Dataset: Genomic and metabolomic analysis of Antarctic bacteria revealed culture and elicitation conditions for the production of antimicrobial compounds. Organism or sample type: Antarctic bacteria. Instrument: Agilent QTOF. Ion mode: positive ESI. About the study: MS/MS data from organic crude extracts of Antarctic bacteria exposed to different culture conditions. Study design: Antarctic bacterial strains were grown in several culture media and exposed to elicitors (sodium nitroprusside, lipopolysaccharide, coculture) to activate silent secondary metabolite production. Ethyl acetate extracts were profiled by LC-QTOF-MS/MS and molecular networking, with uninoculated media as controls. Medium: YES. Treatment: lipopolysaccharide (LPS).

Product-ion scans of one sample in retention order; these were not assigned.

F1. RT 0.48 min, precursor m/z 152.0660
53.0175 100
51.0265 62
55.0338 30
69.0134 26
68.0285 18
53.0419 17
54.0372 16
55.9406 14
66.0045 10
67.0474 10
70.0133 9
78.0406 8
71.0737 8
80.0306 6
80.0548 6
69.0333 4
63.0224 3

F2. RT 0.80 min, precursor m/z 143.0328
51.0121 100
89.0196 56
62.0020 43
63.0095 38
75.0082 31
77.0244 24
50.0028 21
76.0045 15
74.9955 15
90.0151 15
70.9772 14
76.0125 12
73.9994 10
102.0300 10
52.0066 6
56.9301 5
52.9908 5
65.0226 4
113.0142 4
52.0220 3
67.0057 3

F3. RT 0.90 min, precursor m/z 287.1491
54.0261 100
81.0349 95
55.0336 50
77.0276 30
115.0396 25
82.0423 17
182.0598 13
82.0507 11
167.0481 11
130.0478 10
103.0395 10
154.0454 10
167.0357 10
68.0028 8
94.0537 6
144.0238 6
127.0364 6
116.0364 6
141.0312 6
169.0513 5
140.0270 5
52.0106 4

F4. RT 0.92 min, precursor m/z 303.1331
115.0360 100
195.0602 24
140.0260 17
206.0487 15
154.0385 11
182.0530 10
168.0429 9
89.0218 9
181.0439 8
167.0367 7
193.0382 6
116.0385 6
61.0183 6
155.0427 6
205.0357 5
192.0362 5
55.0224 5
70.0518 5
169.0444 5
207.0550 4
152.0332 4
55.0324 4

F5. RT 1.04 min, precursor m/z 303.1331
77.0299 100
79.0457 73
134.0445 43
81.0469 42
106.0540 35
80.0398 33
94.0544 29
65.0305 25
91.0438 13
51.0173 12
54.0273 11
78.0288 11
55.0485 11
68.0411 11
131.0458 9
70.0558 9
124.0571 8
169.0504 7
82.0486 6
136.0244 5
107.0575 5
101.0235 5

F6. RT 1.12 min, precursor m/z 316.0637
77.0278 100
70.9861 95
105.0186 66
58.9866 65
89.0277 57
167.0558 48
96.9976 47
112.0082 42
128.0315 37
127.0377 31
54.0248 30
84.9984 29
139.0359 29
51.0177 28
104.0110 27
113.0169 26
90.0287 24
140.0458 24
195.0443 23
80.0402 22
124.0075 22
116.0325 21

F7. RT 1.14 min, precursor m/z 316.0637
77.0291 100
105.0211 82
51.0168 63
70.9872 62
153.0422 59
89.0289 56
58.9885 50
116.0469 48
83.9933 47
65.0313 45
167.0535 41
173.0188 41
154.0510 40
112.0084 39
96.9987 39
151.0338 38
115.0401 38
86.0095 35
78.0325 33
104.0161 31
178.0416 30
76.0226 29

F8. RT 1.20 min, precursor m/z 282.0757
77.0288 100
140.0335 78
89.0287 59
63.0156 41
115.0383 35
141.0365 30
51.0167 28
152.0448 24
80.0389 21
103.0412 17
65.0291 15
78.0305 15
127.0369 15
165.0499 14
167.0456 13
168.0628 12
151.0309 11
53.0316 11
128.0311 10
130.0500 10
166.0354 10
52.0113 9

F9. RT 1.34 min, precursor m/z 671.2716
611.1088 100
479.1043 93
477.1253 93
552.1155 90
551.0999 80
535.1110 80
491.1313 78
255.0635 75
567.1301 70
369.0621 68
493.1076 67
451.1097 63
110.9468 61
256.0621 60
565.1243 54
524.1279 53
536.1281 53
551.1334 53
283.0887 52
466.1254 52
538.0922 51
372.0941 50

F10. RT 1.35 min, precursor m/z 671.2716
401.0714 100
524.1144 92
539.1357 79
552.1101 77
465.1274 74
403.0945 70
492.0952 69
143.0257 68
256.0807 65
537.1153 65
507.1203 64
536.1085 64
237.0460 61
282.0627 57
301.0481 57
551.1156 55
553.1187 55
525.1333 55
311.0613 54
491.1442 53
392.1068 53
270.0781 52

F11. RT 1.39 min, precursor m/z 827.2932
595.2522 100
596.2592 31
655.2720 26
827.2821 18
536.2385 18
623.2646 16
654.2655 12
696.2468 11
537.2405 11
695.2369 10
597.2668 10
663.2577 10
609.2640 9
735.2320 9
604.2781 9
677.2343 9
593.2204 8
511.1618 8
607.2495 8
593.2362 8
564.2452 8
661.2489 8

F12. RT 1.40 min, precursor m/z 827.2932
595.2479 100
596.2518 87
827.2859 42
593.2266 30
695.2440 24
523.2321 24
655.2652 23
329.1425 21
739.2583 20
769.2825 19
597.2707 19
635.2191 19
696.2487 19
536.2331 18
678.2471 18
667.2628 17
656.2685 16
751.2690 16
709.2409 16
637.2786 15
710.2635 15
623.2568 15

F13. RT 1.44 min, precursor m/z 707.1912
589.0956 100
590.0990 39
530.0883 34
648.0974 29
531.0864 20
649.1025 13
591.1014 8
545.1084 8
471.0838 6
650.1044 5
482.0192 5
470.0685 4
588.0806 4
457.0583 4
544.1032 4
633.0756 4
592.1014 4
529.0704 4
571.0803 3
518.0677 3
574.0623 3
576.0802 3

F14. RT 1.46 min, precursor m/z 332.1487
103.0340 100
77.0237 99
86.0792 34
69.0555 33
128.0247 22
60.0322 21
102.0280 21
101.0184 16
104.0391 16
105.0135 14
55.0064 12
105.0482 9
122.9820 9
217.0295 9
51.0132 8
128.0403 8
62.0361 8
202.0262 7
168.0282 7
130.0389 7
122.0490 6
201.0185 6

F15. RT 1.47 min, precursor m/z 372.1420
77.0182 100
130.0270 63
103.0250 30
131.0225 25
65.0211 25
125.0043 22
133.9949 17
189.0133 17
205.0196 15
156.0379 15
116.0274 15
234.0400 14
101.0095 14
129.0344 14
190.0175 13
211.0235 13
118.0331 13
268.0332 13
93.0391 11
226.0006 11
94.0397 10
196.0361 10

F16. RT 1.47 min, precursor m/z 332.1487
77.0177 100
103.0266 73
130.0302 33
176.0140 28
86.0720 22
91.0290 22
69.0511 21
105.0062 18
151.0124 17
128.0128 12
60.0269 10
89.0134 8
107.9899 8
65.0196 7
78.0224 7
232.0237 6
84.0566 5
68.0276 5
131.0120 5
70.0533 4
102.0165 4
105.0447 4

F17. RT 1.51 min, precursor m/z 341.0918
154.0638 100
77.0382 81
89.0380 54
140.0480 49
255.0891 46
155.0672 39
115.0540 31
91.0533 30
128.0486 28
128.0575 27
78.0440 24
256.0966 20
127.0535 19
51.0226 16
103.0529 15
105.0329 15
142.0601 14
266.0764 12
267.0840 11
265.0760 11
242.0792 11
168.0647 9

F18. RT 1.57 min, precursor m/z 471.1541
167.0435 100
140.0348 25
168.0490 23
193.0569 19
169.0583 18
127.0415 10
115.0429 10
183.0234 9
155.0326 8
128.0460 7
211.0651 5
194.0539 5
135.0488 4
142.0499 4
321.0711 4
318.0692 3
171.0297 3
155.0489 3
293.0763 3
182.0633 3
212.0675 3
103.0425 3

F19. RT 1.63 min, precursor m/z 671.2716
539.1324 100
540.1360 46
480.1287 41
598.1253 24
554.1452 22
612.1437 19
538.1257 19
537.1411 18
553.1446 15
611.1471 14
552.1406 13
535.1387 13
481.1331 12
465.1532 12
468.1329 12
597.1345 11
495.1595 11
581.1296 10
467.1287 10
479.1198 10
524.1462 10
465.1031 10

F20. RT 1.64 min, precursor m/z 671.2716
539.1660 100
540.1677 40
480.1572 30
553.1808 20
541.1674 17
597.1598 15
598.1744 11
612.1850 9
497.1561 9
552.1693 9
481.1579 9
467.1457 8
479.1545 8
567.1887 7
613.1848 7
599.1756 7
510.1554 7
551.2011 7
495.1779 7
538.1544 6
494.1682 6
496.1741 6

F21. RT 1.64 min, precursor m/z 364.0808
77.0301 100
216.0564 42
189.0492 37
217.0637 34
105.0209 25
215.0468 22
202.0434 20
227.0449 20
165.0484 19
89.0284 15
190.0480 14
115.0410 14
116.0363 13
91.0446 13
203.0469 13
104.0120 12
204.0579 11
78.0316 11
191.0486 10
218.0618 9
115.0242 8
228.0509 8

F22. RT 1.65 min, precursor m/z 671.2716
539.1672 100
480.1590 26
540.1705 23
553.1780 23
597.1664 16
481.1650 15
598.1725 12
554.1743 12
538.1611 11
497.1510 10
419.1261 10
552.1711 10
612.1779 10
465.1373 9
523.1667 8
479.1475 8
541.1750 8
537.1613 7
599.1726 7
466.1386 6
524.1324 6
567.1961 5

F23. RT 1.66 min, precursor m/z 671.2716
539.1698 100
540.1730 53
480.1583 30
597.1667 27
612.1847 24
553.1795 23
538.1616 20
598.1646 18
537.1586 17
495.1777 16
599.1664 15
481.1634 14
541.1700 12
613.2031 10
611.1782 10
552.1696 10
468.1604 10
509.1967 9
478.1882 9
451.1592 9
497.1702 9
538.1995 9

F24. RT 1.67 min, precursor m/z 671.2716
539.1705 100
597.1657 46
540.1675 30
480.1600 30
495.1816 24
553.1818 23
537.1515 21
538.1588 20
598.1739 19
535.1738 18
481.1667 18
465.1400 17
552.1675 16
612.1834 16
554.1853 15
251.0908 14
611.2020 14
599.1853 14
467.1688 14
542.1742 14
541.1736 13
105.0586 11

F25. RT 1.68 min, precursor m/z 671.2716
539.1672 100
540.1678 76
480.1556 41
597.1716 38
598.1750 37
553.1768 34
612.1796 24
495.1788 21
611.1693 20
599.1677 20
477.1691 17
421.1377 17
541.1697 14
468.1590 13
538.1503 13
551.1877 12
537.1419 12
350.1113 12
466.1444 11
537.1790 11
509.1420 11
201.0745 10

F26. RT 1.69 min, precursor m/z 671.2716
539.1667 100
540.1713 37
480.1565 27
597.1617 23
611.1733 23
553.1784 20
598.1686 20
407.1436 17
538.1532 16
330.1199 14
524.1382 14
554.1866 14
550.1985 13
481.1516 11
584.1600 11
537.1503 11
481.1776 11
283.1104 10
569.1632 10
613.1767 10
245.0841 10
439.1567 10

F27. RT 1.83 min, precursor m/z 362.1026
77.0378 100
241.0874 74
130.0635 68
103.0531 43
105.0325 34
117.0562 23
115.0528 21
242.0938 20
143.0751 19
240.0778 18
154.0628 18
217.0830 17
133.0241 16
101.0368 15
78.0401 14
159.0440 10
104.0548 10
128.0567 10
142.0687 10
201.0701 9
202.0731 9
144.0742 9

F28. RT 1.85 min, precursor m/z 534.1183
274.0859 100
105.0336 61
159.0444 39
228.0769 33
302.0797 33
272.0673 30
246.0882 28
232.0775 26
217.0859 26
256.0725 26
77.0380 25
218.0939 24
230.0918 23
131.0452 14
128.0480 13
216.0808 13
275.0888 12
303.0839 12
142.0632 9
257.0788 8
273.0738 8
245.0805 8

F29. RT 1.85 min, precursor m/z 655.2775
537.1885 100
523.1753 72
464.1679 48
478.1808 42
538.1938 39
465.1771 25
596.1948 24
524.1839 23
477.1761 18
463.1556 16
522.1699 16
539.1989 13
597.1963 12
405.1615 12
595.1885 10
551.2039 10
536.1719 10
583.1787 9
449.1426 9
582.1691 9
525.1837 8
581.1714 8

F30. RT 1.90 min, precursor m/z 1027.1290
197.0205 100
351.0239 51
525.0552 48
329.0418 36
198.0228 23
352.0267 15
330.0463 9
526.0497 8
480.0414 5
365.0352 4
482.0558 4
497.0769 3
76.9974 3
294.1150 3
442.1952 3
199.0234 3
235.1120 2
525.4496 2
197.1303 2
133.0228 2
460.0780 2
385.0892 2

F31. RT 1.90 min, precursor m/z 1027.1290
196.9969 100
350.9865 39
329.0017 37
351.9876 18
524.9962 18
526.0037 10
363.9949 8
478.9875 8
324.0166 7
330.0155 6
197.9958 4
853.2767 4
527.0114 3
320.0007 3
199.0098 3
455.0125 2

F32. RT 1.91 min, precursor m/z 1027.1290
197.0011 100
329.0077 56
350.9878 29
351.9927 27
524.9994 27
527.0057 17
526.0059 15
198.0039 13
330.0099 10
337.0055 8
195.9911 5
326.0197 5
200.0063 5
352.0414 5
352.9892 4
389.1178 3
497.0110 2

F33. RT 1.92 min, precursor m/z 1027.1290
196.9988 100
350.9829 50
351.9930 25
525.9987 23
524.9994 22
330.0085 20
197.9985 14
329.0127 12
364.9930 8
526.9981 6
199.0015 5
497.0002 4
381.9975 4
216.0387 4
133.0081 4
136.0592 3

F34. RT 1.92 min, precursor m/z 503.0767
189.0495 100
217.0399 51
300.0584 47
289.0694 34
357.0456 30
105.0208 29
77.0294 28
373.0427 27
201.0459 26
329.0556 26
317.0531 23
316.0533 19
225.0442 17
290.0709 16
345.0540 15
200.0391 15
346.0553 14
65.0308 13
245.0308 13
190.0493 13
133.0120 12
301.0642 12

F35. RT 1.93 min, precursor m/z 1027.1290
196.9998 100
525.0021 47
198.0050 28
350.9857 28
329.0074 22
351.9893 20
526.0042 9
324.0246 9
352.9943 8
363.9981 8
330.0097 5
379.9812 5
198.9391 4
349.0043 4
526.6362 4
222.9800 3
197.1146 3
156.1476 3
525.0597 2
381.0047 2

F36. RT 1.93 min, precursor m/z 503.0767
189.0495 100
217.0395 90
300.0615 74
105.0204 40
273.0233 38
329.0624 36
93.0240 35
317.0604 32
77.0294 29
344.0453 26
226.0509 25
316.0554 24
345.0497 24
374.0436 24
289.0717 23
121.0127 23
245.0311 21
357.0546 21
373.0479 21
231.0531 19
202.0519 19
218.0442 18

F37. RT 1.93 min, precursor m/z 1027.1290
196.9952 100
329.0038 47
350.9835 40
524.9956 40
301.0162 13
196.9417 10
364.9926 10
464.9919 9
526.9808 7
298.0372 6
330.0078 6
224.0690 5
499.0040 5
331.0085 4
351.9877 4
525.9962 4
540.9547 4
157.1108 3

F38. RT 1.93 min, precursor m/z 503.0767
189.0462 100
217.0373 97
77.0295 59
300.0558 51
201.0486 47
190.0504 35
93.0222 35
105.0208 34
301.0624 30
288.0533 26
329.0560 26
215.0559 26
357.0468 25
289.0704 25
257.0308 24
327.0353 23
345.0472 23
133.0118 23
317.0545 23
127.0419 22
226.0513 20
290.0748 20

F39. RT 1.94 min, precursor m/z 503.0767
189.0493 100
217.0400 78
329.0614 54
300.0537 52
345.0485 52
105.0217 44
273.0272 41
301.0619 39
289.0691 36
328.0408 34
316.0504 31
393.2599 30
257.0272 29
201.0493 29
357.0800 23
149.0036 22
65.0331 21
245.0352 21
133.0126 21
77.0284 21
384.0253 21
357.0495 21

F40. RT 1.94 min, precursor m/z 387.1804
105.0587 100
77.0298 56
79.0451 34
103.0430 22
106.0604 15
91.0432 9
80.0494 4
65.0314 4
51.0168 4
104.0471 3
78.0338 2
93.0597 2

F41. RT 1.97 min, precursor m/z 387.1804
105.0582 100
79.0451 62
77.0300 49
103.0435 24
51.0166 16
106.0632 12
80.0502 10
91.0443 8
65.0333 4
104.0489 3
133.0112 3
128.0434 3
52.0237 2

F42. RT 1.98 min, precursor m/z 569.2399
451.1573 100
378.1376 89
392.1507 67
437.1454 64
377.1304 59
452.1586 44
391.1460 40
379.1422 32
436.1342 27
450.1534 27
393.1599 23
435.1281 19
406.1640 18
509.1544 16
449.1456 15
465.1729 13
262.1005 12
363.1116 12
423.1312 11
510.1583 10
495.1384 10
408.1661 10

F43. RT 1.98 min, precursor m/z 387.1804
105.0575 100
77.0300 54
79.0456 43
103.0418 24
91.0431 15
51.0162 9
106.0611 8
80.0480 7
65.0299 7
66.0364 4
57.0621 4
93.0591 3
78.0386 3
119.0318 3
55.0459 2
145.0278 2
55.0082 2
69.0229 2
228.0714 2
104.0501 2
53.0329 2

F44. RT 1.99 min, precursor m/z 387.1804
105.0573 100
79.0443 43
77.0299 38
103.0406 14
106.0601 11
91.0430 11
104.0458 8
65.0309 4
78.0332 3
51.0173 3
57.0652 2

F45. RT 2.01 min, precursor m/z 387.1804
105.0583 100
79.0455 75
77.0294 66
103.0427 24
80.0489 10
106.0612 7
91.0440 7
65.0331 6
55.0113 4
104.0489 4
63.0182 3
66.0366 3
78.0348 3
69.0228 2
51.0165 2

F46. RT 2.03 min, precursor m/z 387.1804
105.0583 100
77.0304 56
79.0457 47
103.0424 21
106.0612 15
91.0431 8
80.0489 6
104.0479 5
69.0236 4
65.0337 2
78.0317 2
243.0737 2

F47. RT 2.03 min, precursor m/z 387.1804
105.0578 100
77.0296 50
79.0461 34
103.0429 18
106.0610 17
78.0326 11
91.0422 5
81.0225 4
51.0154 4
65.0316 4
104.0437 4
86.0499 3
119.0329 2

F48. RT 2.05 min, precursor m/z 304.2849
56.0430 100
57.0637 73
88.0658 21
55.0475 19
115.0388 12
77.0301 10
191.0522 7
179.0375 7
93.0574 7
140.0361 6
152.0513 6
71.0774 6
102.0368 5
248.0501 5

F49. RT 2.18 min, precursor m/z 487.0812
300.0926 100
329.0926 70
357.0902 55
385.0788 46
313.0969 41
229.0615 39
301.0965 38
328.0868 33
358.0894 31
330.0953 29
314.1024 28
226.0756 26
202.0780 22
121.0266 21
342.0987 21
285.0490 19
302.1046 18
327.0755 17
105.0325 17
384.0748 17
93.0306 17
215.0774 17

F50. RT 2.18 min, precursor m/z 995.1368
509.0553 100
510.0681 30
491.0587 11
336.0819 9
134.0858 8
509.1374 7
481.0648 6
511.0635 6
510.3081 6
492.2008 5
337.0417 5
89.0581 4
351.0594 4
198.0246 4
491.8252 4
274.0918 3
85.0671 3
631.4273 3

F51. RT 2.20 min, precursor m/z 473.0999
202.0725 100
231.0798 67
133.0269 38
203.0844 33
232.0862 19
183.0365 19
169.0815 18
204.0850 15
106.0367 14
105.0377 12
105.0661 12
103.0527 11
357.0781 11
178.0741 11
289.0941 10
218.0651 10
371.0789 10
91.0499 9
152.0522 9
124.8808 8
55.0554 8
213.0636 8

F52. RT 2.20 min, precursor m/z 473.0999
231.0786 100
202.0753 89
203.0828 87
178.0766 70
133.0312 44
204.0880 38
91.0499 31
230.0774 30
119.0862 30
77.0364 28
157.0258 28
242.0938 26
261.0498 24
134.0344 21
232.0835 20
328.1014 20
216.0569 17
200.0980 16
180.0777 14
417.1797 14
385.1027 12
218.0719 12

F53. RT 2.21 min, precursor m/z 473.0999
202.0762 100
231.0786 67
178.0757 56
203.0834 47
222.0907 36
105.0305 32
106.0699 32
191.0874 29
356.1434 25
371.1167 25
86.0975 24
117.0618 23
170.0876 22
77.0382 22
70.0623 20
133.0297 18
78.0398 17
243.0787 16
272.0805 16
121.0237 15
269.0765 15
233.0655 13

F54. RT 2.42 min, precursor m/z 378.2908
167.0728 100
184.0986 59
168.0795 53
93.0564 31
55.0536 30
107.0592 23
183.0920 22
92.0483 15
169.0827 14
195.0907 13
119.0597 11
81.0563 10
118.0500 9
94.0611 8
185.1003 8
120.0658 7
65.0373 5
194.0875 5
210.1011 5
108.0657 5
166.0676 4
56.0560 4

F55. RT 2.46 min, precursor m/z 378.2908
167.0723 100
184.0990 54
55.0542 43
168.0793 37
107.0596 28
119.0606 27
93.0563 25
183.0883 16
210.1011 10
108.0668 10
195.0873 9
185.0973 9
80.0490 9
92.0491 9
166.0627 7
110.0942 6
118.0524 6
169.0863 6
106.0644 6
90.0330 5
81.0688 5
135.0770 4

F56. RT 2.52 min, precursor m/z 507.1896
57.0795 100
250.1340 83
270.1302 70
272.1282 66
313.1023 62
214.1013 61
74.0743 55
196.0690 54
213.1037 53
395.1611 52
282.1478 49
169.1300 45
381.1771 43
194.0943 43
77.0514 42
325.1494 40
297.1633 30
220.1495 29
386.1273 29
68.0342 21
195.0819 20
326.1297 13

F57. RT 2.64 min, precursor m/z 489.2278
105.0589 100
77.0300 15
79.0452 15
103.0423 10
91.0439 7
106.0619 6
119.0361 6
51.0164 2
69.0257 2

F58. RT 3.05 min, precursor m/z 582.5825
57.0792 100
70.0763 51
88.0903 47
71.0972 26
55.0630 18
81.0834 12
102.1089 10
67.0644 8
97.1185 7
106.1007 6
85.1160 6
71.0624 5
95.1026 4
72.1003 4
109.1160 4
86.0778 3
69.0806 3
311.3488 3
56.0638 3
312.3513 3
57.0446 2
297.3091 2
